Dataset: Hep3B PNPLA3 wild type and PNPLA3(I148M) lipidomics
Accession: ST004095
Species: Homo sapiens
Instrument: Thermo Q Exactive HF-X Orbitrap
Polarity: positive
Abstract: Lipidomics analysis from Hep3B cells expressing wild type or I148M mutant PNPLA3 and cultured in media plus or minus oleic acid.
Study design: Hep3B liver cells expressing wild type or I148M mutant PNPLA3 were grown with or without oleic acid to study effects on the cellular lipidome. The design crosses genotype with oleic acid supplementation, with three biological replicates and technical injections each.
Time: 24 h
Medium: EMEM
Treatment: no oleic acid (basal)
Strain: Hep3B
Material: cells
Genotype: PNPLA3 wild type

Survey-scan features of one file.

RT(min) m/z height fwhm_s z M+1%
20.51 1635.448 3.4e6 4 - -
20.51 964.832 1.9e6 5 - -
20.51 658.510 1.5e6 21 - -
20.51 438.379 1.4e6 19 - -
20.51 701.655 1.3e6 12 - -
20.51 746.563 1.1e6 14 - -
20.51 452.394 9.6e5 5 - -
20.53 831.684 3.1e6 5 1 44
20.53 627.534 1.6e6 5 - -
20.53 804.051 1.5e6 4 - -
20.53 817.541 1.5e6 4 - -
20.53 556.442 9.7e5 18 - -
20.53 217.104 7.7e5 7 - -
20.53 535.473 7.4e5 5 - -
20.54 1771.568 3.8e6 10 1 138
20.54 867.784 3.7e6 5 - -
20.54 905.757 3.4e6 6 1 85
20.54 929.757 2.8e6 4 - -
20.54 724.604 2.2e6 17 - -
20.54 338.341 9.5e5 9 - -
20.56 983.803 2.7e6 4 1 83
20.56 1797.585 2.6e6 8 1 98
20.56 704.629 1.4e6 20 - -
20.56 909.731 1.1e6 4 - -
20.56 1751.513 1.1e6 5 - -
20.56 760.582 1.1e6 11 - -
20.56 702.536 8.5e5 5 - -
20.56 238.210 8.3e5 4 - -
20.56 218.211 7.3e5 5 - -
20.57 1008.857 6.1e6 5 1 74
20.57 973.762 5.9e6 5 1 58
20.57 994.879 3.3e6 4 1 58
20.57 935.804 2.9e6 4 1 65
20.57 679.566 2.6e6 5 1 60
20.57 1887.629 2.4e6 4 1 123
20.57 944.297 2.3e6 4 - -
20.57 961.485 2.2e6 5 - -
20.57 945.284 1.7e6 4 - -
20.57 962.505 1.4e6 4 - -
20.57 1823.600 1.4e6 4 1 102
20.57 628.499 1.2e6 9 - -
20.59 723.601 3.7e6 21 - -
20.59 1861.616 3.7e6 4 1 113
20.59 729.658 2.1e6 19 1 36
20.59 482.405 1.5e6 24 - -
20.59 993.860 1.2e6 4 - -
20.59 238.204 1.1e6 5 - -
20.59 870.792 8.8e5 4 - -
20.59 246.101 6.6e5 4 - -
20.60 947.745 5.7e6 4 1 77
20.60 653.550 5.1e6 5 - -
20.60 654.553 3.6e6 5 - -
20.60 746.659 3.1e6 21 1 25
20.60 1835.601 2.9e6 3 1 97
20.60 968.859 2.7e6 4 - -
20.60 718.646 2.7e6 26 1 48
20.60 918.624 2.2e6 4 - -
20.60 935.114 2.2e6 4 - -
20.60 630.618 1.6e6 4 - -
20.60 936.134 1.5e6 4 - -
20.60 231.706 8.4e5 4 - -
20.60 669.623 7.7e5 7 - -
20.62 1004.862 5.1e6 7 1 78
20.62 274.274 2.6e6 26 - -
20.62 282.279 1.2e6 8 - -
20.63 1600.405 5.9e6 4 - -
20.63 1811.601 4.7e6 4 1 142
20.63 894.943 3.1e6 5 - -
20.63 924.751 3.0e6 4 - -
20.63 966.848 1.8e6 5 1 84
20.63 231.700 9.4e5 4 - -
20.65 897.732 5.4e6 5 1 58
20.66 1785.580 5.4e6 4 1 141
20.68 1759.571 5.7e6 5 1 118
20.68 917.829 4.7e6 6 - -
20.68 918.845 4.2e6 5 - -
20.68 859.772 3.9e6 4 - -
20.68 219.196 3.9e6 5 - -
20.68 219.453 2.5e6 4 - -
20.68 219.447 2.5e6 5 - -
20.69 870.249 4.9e6 4 - -
20.69 885.459 4.7e6 4 - -
20.69 219.202 3.6e6 4 - -
20.71 1715.512 6.0e6 5 - -
20.71 302.789 2.1e6 9 - -
20.72 1689.495 5.4e6 10 1 79
20.72 212.698 4.1e6 7 - -
20.72 871.714 3.1e6 7 - -
20.72 302.793 2.7e6 12 - -
20.74 214.359 6.4e6 9 - -
20.74 844.566 5.9e6 5 - -
20.74 859.105 5.8e6 5 - -
20.74 212.692 4.0e6 6 - -
20.74 833.763 3.0e6 6 - -
20.75 907.815 5.7e6 5 - -
20.76 817.888 6.6e6 6 - -
20.76 818.879 3.5e6 6 - -
20.76 857.748 2.4e6 15 - -
20.76 206.445 1.7e6 5 - -
20.78 1662.470 6.1e6 5 1 135
20.78 206.194 3.1e6 5 - -
20.78 206.439 2.1e6 5 - -
20.80 214.356 5.9e6 12 - -
20.80 206.189 3.3e6 5 - -
20.81 966.848 6.4e6 5 1 63
20.81 845.700 5.2e6 6 1 46
20.81 601.519 2.9e6 4 - -
20.81 872.718 1.7e6 6 - -
20.83 1673.544 4.9e6 6 - -
20.83 888.802 4.3e6 5 1 51
20.83 1688.488 3.0e6 6 - -
20.83 915.819 3.0e6 4 - -
20.83 666.601 2.5e6 11 - -
20.83 963.907 2.4e6 25 - -
20.83 810.754 1.0e6 7 - -
20.83 219.202 8.6e5 4 - -
20.84 575.503 6.7e6 5 1 49
20.84 1671.536 6.2e6 5 - -
20.84 932.826 6.0e6 5 1 64
20.84 1723.570 5.1e6 7 1 123
20.84 907.771 4.5e6 11 1 72
20.84 897.730 3.7e6 5 - -
20.84 876.901 3.5e6 4 - -
20.84 570.457 1.8e6 58 - -
20.84 958.846 1.7e6 8 - -
20.84 923.744 1.5e6 6 - -
20.84 644.494 8.6e5 5 - -
20.86 1697.555 5.6e6 11 1 132
20.86 1787.601 2.7e6 5 1 80
20.86 1751.593 2.2e6 11 1 44
20.86 1677.497 1.5e6 13 - -
20.87 1646.528 3.2e6 6 1 62
20.87 1004.864 1.9e6 9 - -
20.89 862.785 5.8e6 4 1 63
20.89 843.741 4.6e6 5 - -
20.89 921.786 3.4e6 5 - -
20.89 1497.356 2.5e6 4 1 87
20.89 1700.565 2.1e6 10 - -
20.89 419.315 1.8e6 17 - -
20.89 702.536 1.3e6 4 - -
20.89 701.655 1.1e6 12 - -
20.89 1814.622 9.1e5 4 - -
20.90 933.787 3.7e6 5 1 65
20.90 274.274 2.3e6 61 - -
20.90 629.551 2.2e6 10 - -
20.90 1801.618 2.0e6 12 1 145
20.90 1789.611 1.6e6 9 1 132
20.90 945.860 1.3e6 4 - -
20.92 617.550 5.9e6 5 1 52
20.92 836.770 3.7e6 4 1 76
20.92 898.637 2.9e6 5 - -
20.92 1749.584 2.9e6 11 1 121
20.92 883.099 2.7e6 4 - -
20.92 1005.863 1.8e6 12 - -
20.92 884.089 1.8e6 6 - -
20.92 899.652 1.6e6 4 - -
20.92 1827.631 1.2e6 10 - -
20.92 222.700 1.2e6 5 - -
20.92 217.104 1.0e6 15 - -
20.93 1763.600 6.8e6 5 1 157
20.93 914.817 6.7e6 4 1 64
20.93 911.745 5.3e6 4 1 57
20.93 1699.562 4.0e6 11 - -
20.93 1775.600 3.0e6 10 1 130
20.93 932.860 2.8e6 4 1 71
20.93 891.717 2.5e6 3 - -
20.93 725.687 1.6e6 19 - -
20.93 1703.513 1.2e6 7 - -
20.93 222.706 1.1e6 4 - -
20.93 701.583 1.0e6 12 - -
20.93 713.655 9.7e5 10 - -
20.93 400.321 8.0e5 6 - -
20.93 222.956 7.2e5 4 - -
20.94 978.848 3.6e6 7 1 71
20.94 1743.540 2.5e6 5 1 68
20.94 606.553 1.6e6 11 - -
20.94 512.416 9.2e5 19 - -
20.96 589.519 2.2e6 7 - -
20.96 216.202 1.6e6 6 - -
20.96 964.910 1.2e6 17 - -
20.97 885.731 7.0e6 5 1 72
20.97 716.633 4.7e6 5 1 54
20.97 857.421 3.8e6 6 - -
20.97 872.276 3.8e6 6 - -
20.97 1716.524 3.5e6 5 1 141
20.97 1563.400 3.2e6 4 1 136
20.97 873.295 2.6e6 6 - -
20.97 908.853 2.0e6 3 - -
20.97 858.410 2.0e6 5 - -
20.97 658.510 1.6e6 19 - -
20.97 865.263 1.6e6 4 - -
20.97 384.326 1.0e6 19 - -
20.97 584.473 1.0e6 16 - -
20.97 216.447 1.0e6 5 - -
20.97 865.318 9.4e5 3 - -
20.99 563.503 5.8e6 5 1 43
20.99 683.608 4.6e6 57 - -
20.99 665.655 4.3e6 62 - -
20.99 216.196 1.7e6 7 - -
20.99 1537.385 1.3e6 11 1 147
